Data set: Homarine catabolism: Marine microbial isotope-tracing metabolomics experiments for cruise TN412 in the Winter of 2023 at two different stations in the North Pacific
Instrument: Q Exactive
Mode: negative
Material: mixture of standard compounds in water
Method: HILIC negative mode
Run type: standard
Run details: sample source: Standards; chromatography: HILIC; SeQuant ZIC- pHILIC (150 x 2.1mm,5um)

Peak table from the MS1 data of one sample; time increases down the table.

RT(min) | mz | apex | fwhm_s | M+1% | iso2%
22.28 | 61.115 | 1.6e5 | 41 | - | -
22.31 | 61.027 | 7.6e4 | 27 | - | -
22.31 | 148.062 | 4.1e4 | 22 | - | -
22.31 | 230.068 | 3.9e4 | 7 | - | -
22.31 | 153.030 | 3.8e4 | 4 | - | -
22.31 | 226.073 | 3.8e4 | 8 | - | -
22.33 | 214.081 | 1.2e5 | 41 | - | -
22.33 | 203.057 | 5.6e4 | 59 | - | -
22.33 | 185.046 | 5.1e4 | 14 | - | -
22.33 | 157.011 | 4.6e4 | 4 | - | -
22.33 | 121.059 | 3.6e4 | 21 | - | -
22.33 | 112.984 | 3.5e4 | 11 | - | -
22.36 | 69.016 | 4.7e4 | 21 | - | -
22.37 | 61.017 | 3.2e5 | 5 | - | -
22.37 | 211.912 | 4.9e4 | 6 | - | -
22.37 | 111.936 | 3.8e4 | 66 | - | -
22.41 | 116.927 | 4.0e5 | 74 | - | -
22.41 | 137.939 | 1.5e5 | 35 | - | -
22.42 | 82.040 | 3.5e5 | 34 | - | -
22.42 | 138.066 | 1.5e5 | 20 | - | -
22.42 | 158.071 | 6.2e4 | 22 | - | -
22.42 | 204.088 | 5.5e4 | 87 | - | -
22.42 | 97.003 | 5.1e4 | 32 | - | -
22.42 | 96.019 | 4.7e4 | 6 | - | -
22.42 | 182.056 | 4.6e4 | 18 | - | -
22.42 | 115.050 | 4.4e4 | 14 | - | -
22.42 | 190.061 | 3.9e4 | 7 | - | -
22.42 | 93.027 | 3.8e4 | 14 | - | -
22.42 | 151.070 | 3.7e4 | 7 | - | -
22.44 | 61.027 | 5.9e4 | 7 | - | -
22.44 | 241.084 | 4.4e4 | 10 | - | -
22.45 | 184.937 | 5.9e4 | 56 | - | -
22.45 | 98.966 | 3.6e4 | 9 | - | -
22.47 | 194.905 | 4.1e4 | 23 | - | -
22.47 | 243.100 | 3.7e4 | 17 | - | -
22.47 | 271.900 | 3.6e4 | 21 | - | -
22.48 | 61.036 | 7.7e4 | 36 | - | -
22.53 | 214.081 | 1.0e5 | 8 | - | -
22.53 | 220.944 | 4.6e4 | 7 | - | -
22.55 | 61.027 | 6.0e4 | 8 | - | -
22.55 | 168.077 | 4.0e4 | 22 | - | -
22.56 | 76.987 | 2.9e5 | 4 | - | -
22.58 | 220.083 | 4.1e4 | 23 | - | -
22.58 | 234.099 | 3.5e4 | 7 | - | -
22.59 | 261.913 | 5.1e4 | 7 | - | -
22.61 | 166.951 | 4.9e4 | 24 | - | -
22.61 | 180.957 | 4.2e4 | 26 | - | -
22.62 | 200.094 | 6.2e4 | 135 | - | -
22.62 | 207.088 | 4.6e4 | 24 | - | -
22.62 | 158.071 | 4.5e4 | 10 | - | -
22.62 | 109.003 | 3.7e4 | 9 | - | -
22.64 | 176.082 | 5.7e4 | 30 | - | -
22.64 | 230.104 | 4.3e4 | 30 | - | -
22.65 | 212.236 | 3.8e4 | 9 | - | -
22.65 | 115.050 | 3.6e4 | 17 | - | -
22.67 | 196.062 | 5.5e4 | 43 | - | -
22.67 | 122.071 | 4.4e4 | 18 | - | -
22.67 | 164.939 | 4.4e4 | 38 | - | -
22.67 | 168.041 | 3.9e4 | 19 | - | -
22.67 | 131.043 | 3.8e4 | 10 | - | -
22.70 | 61.115 | 1.6e5 | 28 | - | -
22.70 | 61.027 | 6.9e4 | 32 | - | -
22.70 | 136.014 | 4.6e4 | 9 | - | -
22.70 | 192.077 | 4.1e4 | 9 | - | -
22.72 | 156.056 | 7.1e4 | 21 | - | -
22.72 | 93.019 | 3.7e4 | 18 | - | -
22.73 | 188.094 | 4.1e4 | 23 | - | -
22.75 | 76.990 | 3.3e5 | 24 | - | -
22.75 | 198.955 | 5.4e4 | 29 | - | -
22.75 | 148.112 | 3.6e4 | 25 | - | -
22.76 | 107.037 | 6.6e4 | 8 | - | -
22.78 | 146.071 | 1.4e5 | 44 | - | -
22.78 | 135.030 | 1.1e5 | 15 | - | -
22.78 | 173.082 | 9.9e4 | 39 | - | -
22.78 | 139.061 | 4.1e4 | 7 | - | -
22.78 | 229.084 | 3.7e4 | 23 | - | -
22.79 | 214.081 | 1.1e5 | 20 | - | -
22.84 | 116.034 | 5.9e4 | 10 | - | -
22.84 | 187.930 | 4.0e4 | 9 | - | -
22.84 | 96.032 | 3.8e4 | 15 | - | -
22.86 | 119.024 | 2.3e5 | 29 | - | -
22.86 | 123.019 | 1.5e5 | 14 | - | -
22.86 | 264.911 | 4.2e4 | 15 | - | -
22.87 | 61.002 | 1.9e5 | 6 | - | -
22.87 | 189.041 | 3.6e4 | 9 | - | -
22.90 | 110.035 | 2.9e5 | 3 | - | -
22.90 | 115.050 | 3.7e4 | 4 | - | -
22.92 | 271.900 | 4.8e4 | 6 | - | -
22.93 | 326.875 | 4.0e4 | 6 | - | -
22.95 | 256.946 | 4.9e4 | 15 | - | -
22.97 | 157.011 | 4.6e4 | 7 | - | -
22.97 | 181.072 | 4.1e4 | 10 | - | -
22.98 | 124.014 | 6.1e4 | 6 | - | -
22.98 | 221.067 | 5.6e4 | 18 | - | -
22.98 | 174.041 | 5.3e4 | 7 | - | -
22.98 | 148.062 | 5.2e4 | 9 | - | -
22.98 | 66.017 | 4.6e4 | 13 | - | -
22.98 | 261.913 | 3.7e4 | 11 | - | -
23.01 | 158.046 | 7.0e4 | 20 | - | -
23.01 | 158.071 | 6.1e4 | 53 | - | -
